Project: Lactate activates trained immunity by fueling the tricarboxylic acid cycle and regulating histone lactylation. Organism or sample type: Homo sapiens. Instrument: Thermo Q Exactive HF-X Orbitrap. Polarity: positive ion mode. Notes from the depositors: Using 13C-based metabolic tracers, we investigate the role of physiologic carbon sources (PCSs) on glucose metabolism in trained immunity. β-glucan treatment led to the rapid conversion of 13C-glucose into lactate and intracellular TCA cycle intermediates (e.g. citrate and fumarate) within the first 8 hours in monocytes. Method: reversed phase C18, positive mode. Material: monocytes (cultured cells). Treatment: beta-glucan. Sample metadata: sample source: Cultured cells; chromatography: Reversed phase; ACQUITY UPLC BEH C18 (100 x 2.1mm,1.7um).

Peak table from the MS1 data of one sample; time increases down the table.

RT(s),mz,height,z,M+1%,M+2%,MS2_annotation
518,279.1585,2.8e7,1,17,1,C16H23O4+
518,301.1403,1.2e7,1,18,1,
518,205.0858,9.1e6,1,13,-,C12H13O3+
518,300.2891,8.5e6,1,20,-,C18H38NO2+
518,282.2783,3.2e6,1,21,-,
518,398.3256,2.8e6,1,22,-,C23H44NO4+
518,324.2162,1.9e6,-,-,-,
518,150.0266,7.9e5,1,17,-,
518,163.0389,4.8e5,1,10,-,
518,293.2104,4.7e5,-,-,-,C18H29O3+
518,322.2710,3.5e5,-,-,-,
520,354.2632,5.2e5,-,-,-,C20H36NO4+
520,363.3097,5.0e5,-,-,-,
520,184.9855,4.5e5,-,-,-,
521,279.2308,4.2e6,1,20,-,
521,265.2158,7.0e5,-,-,-,C17H29O2+
521,381.2029,5.7e5,-,-,-,
521,361.2216,5.2e5,-,-,-,
521,383.2038,4.1e5,-,-,-,
523,200.2009,1.8e6,-,-,-,
523,361.2345,6.0e5,1,19,-,
523,263.2002,5.3e5,-,-,-,C17H27O2+
523,273.1846,3.9e5,-,-,-,
525,302.3048,7.5e5,-,-,-,
525,286.3100,6.9e5,-,-,-,
525,385.2343,6.7e5,1,24,-,
525,318.2399,4.1e5,-,-,-,
525,339.2509,3.4e5,1,19,-,
527,301.2156,1.5e6,1,21,-,
527,296.2577,8.2e5,1,19,-,C18H34NO2+
527,280.2628,6.6e5,1,18,-,C18H34NO+
527,320.2554,3.6e5,1,17,-,
529,242.2839,3.7e6,-,-,-,C16H36N+
529,341.2080,8.2e5,-,-,-,
529,398.3259,4.4e5,1,24,-,CAR 16:1; C23H43NO4 [M+H]+
530,295.2260,1.3e7,1,20,1,C18H31O3+
530,317.2080,7.2e6,1,20,1,
530,277.2158,5.9e6,1,20,5,C18H29O2+
530,356.3516,1.7e6,1,23,-,
530,179.1429,8.5e5,-,-,-,
